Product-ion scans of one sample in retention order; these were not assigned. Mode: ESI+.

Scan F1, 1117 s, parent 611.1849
strong (>30%): 258.9380 355.0718 356.0136 447.1387 523.1100 579.1824
medium (5-30%): 181.0557 241.1862 405.0998 493.1789 515.2374 533.2941 553.2649 555.1246 578.2195 593.0202 594.1468
weak (<5%): 215.1453 271.2002 353.2406 371.1729 377.1414 391.0686 477.2044 551.3479 581.2247

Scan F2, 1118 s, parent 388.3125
strong (>30%): 223.0481 269.2436
medium (5-30%): 133.0838 159.0780 177.0654 279.1109 297.1213 333.0601
weak (<5%): 111.0191 241.0602 255.2310 328.9516

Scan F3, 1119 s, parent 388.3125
strong (>30%): 269.2304 333.1185 371.2691
medium (5-30%): 223.0276 325.2372 328.2294 353.1674 358.0921 370.2632
weak (<5%): 195.2043 221.9231 255.2862 269.9519 284.1140 299.2857 332.1215 343.2656 345.0656 372.1580

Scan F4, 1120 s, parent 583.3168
strong (>30%): 219.1710 241.0596 297.1210 527.1832
medium (5-30%): 98.9827 147.1142 155.0083 165.0289 213.0273 338.0221 339.0217 353.1830 394.0836 395.0860 470.1083 471.1233 526.1768
weak (<5%): 157.1064 193.0534 217.1073 218.2514 239.0455 315.1334 528.5334 543.0513

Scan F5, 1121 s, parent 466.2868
strong (>30%): 104.1056 184.0706 240.0958 325.2692
medium (5-30%): 124.9980 181.0233 294.2750
weak (<5%): 133.0840 155.0079

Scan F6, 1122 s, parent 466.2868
strong (>30%): 448.2830
medium (5-30%): 240.0436 325.2282 449.3138
weak (<5%): 104.1320 405.3177 421.3546

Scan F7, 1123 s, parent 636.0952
strong (>30%): 127.0735 573.0629
medium (5-30%): 99.0427 99.0793 109.0633 155.0678 173.0781 517.0354

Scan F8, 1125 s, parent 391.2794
strong (>30%): 149.0703 279.1443
medium (5-30%): 113.1482 167.0831 261.0947 373.2628
weak (<5%): 331.0350 335.0836

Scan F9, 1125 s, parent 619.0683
strong (>30%): 109.0633 127.0735 573.0632
medium (5-30%): 99.0428 99.0791 155.0679 517.0375
weak (<5%): 173.0783

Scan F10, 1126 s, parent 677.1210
strong (>30%): 515.3109
medium (5-30%): 184.0705 334.0844
weak (<5%): 104.0149 123.8538 217.0680 271.1249 274.0099 320.2200 334.8486

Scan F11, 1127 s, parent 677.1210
strong (>30%): 515.3158 617.3062 620.2610 621.2782 658.3135 659.2165
medium (5-30%): 184.1035 331.1732 364.3485 395.1582 459.6719 492.3760 523.3581 531.6519 555.3553 592.5348 600.4200 601.4185 602.3326 614.7078 616.3484 619.2516 632.8598 633.5142 642.6312 646.3363 660.3415 667.9841

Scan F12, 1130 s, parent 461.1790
strong (>30%): 433.1254
medium (5-30%): 335.0919 405.0746
weak (<5%): 271.1717

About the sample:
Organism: Homo sapiens
Acquired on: LTQ Orbitrap Velos
Study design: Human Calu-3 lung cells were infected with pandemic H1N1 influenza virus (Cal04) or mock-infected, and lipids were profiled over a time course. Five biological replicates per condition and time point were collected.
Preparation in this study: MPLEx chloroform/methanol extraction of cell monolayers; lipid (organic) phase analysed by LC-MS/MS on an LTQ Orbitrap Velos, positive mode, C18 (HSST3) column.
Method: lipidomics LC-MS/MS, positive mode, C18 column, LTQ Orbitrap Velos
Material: cultured lung cells, lipid extract
Extract: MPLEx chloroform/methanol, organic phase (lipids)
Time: 12 h
Treatment: mock infection
Strain: Calu-3
Title: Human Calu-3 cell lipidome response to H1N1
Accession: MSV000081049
